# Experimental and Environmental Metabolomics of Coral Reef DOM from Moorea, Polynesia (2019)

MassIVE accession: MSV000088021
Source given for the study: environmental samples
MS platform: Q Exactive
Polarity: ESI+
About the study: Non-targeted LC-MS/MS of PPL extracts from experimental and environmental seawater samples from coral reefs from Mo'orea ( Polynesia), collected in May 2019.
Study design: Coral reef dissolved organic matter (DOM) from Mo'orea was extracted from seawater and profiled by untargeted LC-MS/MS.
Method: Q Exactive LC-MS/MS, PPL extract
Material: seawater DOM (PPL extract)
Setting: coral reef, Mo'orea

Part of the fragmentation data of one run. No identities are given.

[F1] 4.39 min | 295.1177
mz | 93.070 | 119.086 | 133.101 | 147.080 | 151.003 | 161.096 | 177.091 | 189.091 | 203.107 | 219.114 | 231.100 | 233.136 | 249.162 | 253.107 | 277.117 | 277.150 | 278.161 | 295.122
relative abundance | 43.8 | 41.9 | 40.1 | 44.3 | 49.7 | 52.3 | 47.5 | 50.3 | 41.3 | 48.2 | 48.4 | 40.8 | 40.9 | 85.0 | 100.0 | 56.5 | 97.0 | 88.5

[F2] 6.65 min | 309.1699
mz | 84.081 | 93.070 | 95.086 | 107.086 | 111.081 | 119.086 | 133.101 | 135.081 | 145.101 | 157.101 | 159.117 | 217.122 | 245.154 | 263.212 | 273.149 | 291.160 | 291.196 | 309.169
relative abundance | 100.0 | 38.0 | 42.9 | 42.8 | 37.7 | 42.2 | 39.1 | 38.7 | 42.9 | 37.6 | 39.9 | 39.5 | 47.5 | 47.4 | 56.0 | 61.7 | 42.0 | 62.0

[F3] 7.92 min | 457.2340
mz | 81.070 | 105.070 | 107.049 | 116.071 | 131.086 | 133.065 | 134.081 | 144.066 | 145.065 | 145.101 | 159.081 | 166.086 | 173.096 | 183.081 | 201.091 | 215.140 | 296.164 | 314.175
relative abundance | 49.8 | 52.8 | 64.6 | 91.5 | 52.5 | 61.6 | 66.4 | 70.4 | 48.5 | 44.3 | 53.1 | 55.9 | 63.9 | 63.3 | 60.5 | 100.0 | 41.5 | 59.7
